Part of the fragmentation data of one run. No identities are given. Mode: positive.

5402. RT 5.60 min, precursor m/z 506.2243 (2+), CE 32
(110.072,100),(86.097,96),(201.124,89),(506.224,73),(72.081,69),(644.288,60),(129.103,48),(84.045,45),(347.165,42),(644.791,33),(368.179,31),(147.076,29),(84.081,28),(130.049,26)

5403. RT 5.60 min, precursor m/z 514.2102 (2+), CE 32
(401.178,100),(110.071,73),(86.096,37),(72.081,23),(175.119,22),(288.204,21),(366.142,19),(385.220,17),(115.087,16),(112.088,15),(158.093,15),(84.045,15),(111.075,14),(209.140,13)

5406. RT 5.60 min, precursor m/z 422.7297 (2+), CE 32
(186.124,100),(72.081,54),(631.341,41),(214.119,26),(403.230,22),(141.102,20),(169.097,19),(532.273,16),(127.087,15),(88.039,14),(201.124,10),(632.346,9),(229.118,9),(287.135,9)

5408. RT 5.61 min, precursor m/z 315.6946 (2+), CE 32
(129.102,100),(86.096,94),(306.689,66),(197.128,65),(196.145,43),(84.081,42),(240.134,41),(84.045,35),(307.190,25),(260.197,23),(129.068,22),(132.102,21),(102.055,20),(72.081,20)

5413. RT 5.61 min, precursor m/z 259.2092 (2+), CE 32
(250.696,100),(112.112,33),(251.197,24),(58.065,23),(389.280,22),(84.081,20),(85.028,13),(213.162,9),(460.353,9),(98.097,8),(144.625,7),(200.101,6),(219.163,6),(84.045,6)

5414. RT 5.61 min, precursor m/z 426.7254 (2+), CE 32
(426.723,100),(417.725,43),(86.096,39),(72.082,31),(110.073,29),(129.105,26),(84.046,25),(259.095,21),(84.082,18),(231.100,17),(102.056,14),(481.289,11),(70.066,11),(354.175,10)

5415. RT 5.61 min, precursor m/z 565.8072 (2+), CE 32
(84.045,100),(130.049,77),(129.102,67),(84.081,60),(110.071,57),(147.076,47),(543.810,41),(102.055,39),(521.800,33),(86.097,26),(187.071,26),(773.779,23),(170.042,19),(774.274,18)

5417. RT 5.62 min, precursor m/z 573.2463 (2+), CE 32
(129.102,100),(86.096,98),(84.044,92),(110.072,73),(101.071,57),(84.081,56),(185.165,35),(213.161,31),(605.291,28),(159.092,27),(261.157,27),(201.125,26),(147.077,26),(159.114,26)

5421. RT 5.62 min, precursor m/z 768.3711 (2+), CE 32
(768.375,100),(110.072,29),(209.140,11),(129.102,8),(759.362,7),(842.417,5),(138.055,5),(164.118,5),(759.883,5),(764.128,4),(462.295,4),(237.134,4),(170.720,3),(243.111,3)

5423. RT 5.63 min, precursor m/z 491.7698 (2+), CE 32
(201.124,100),(491.770,85),(110.072,60),(86.097,34),(129.103,21),(229.118,20),(266.161,17),(377.716,14),(432.240,14),(319.197,13),(456.258,12),(87.055,11),(88.039,11),(84.081,10)

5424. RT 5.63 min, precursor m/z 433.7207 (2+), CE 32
(433.721,100),(369.200,21),(201.124,12),(186.124,12),(536.747,8),(369.701,6),(214.119,6),(110.071,5),(72.081,5),(844.449,5),(86.097,4),(715.404,3),(403.231,3),(141.102,3)

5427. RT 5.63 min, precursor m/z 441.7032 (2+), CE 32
(441.703,100),(347.166,65),(377.182,65),(368.177,40),(347.665,23),(377.682,19),(368.674,18),(338.654,17),(186.124,13),(72.081,11),(433.194,10),(226.594,8),(214.119,8),(339.149,7)

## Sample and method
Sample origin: Homo sapiens
Mass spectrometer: Thermo Q Exactive HF-X Orbitrap
Clinical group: low semen quality
Birth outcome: Live birth
Material: seminal plasma
Sample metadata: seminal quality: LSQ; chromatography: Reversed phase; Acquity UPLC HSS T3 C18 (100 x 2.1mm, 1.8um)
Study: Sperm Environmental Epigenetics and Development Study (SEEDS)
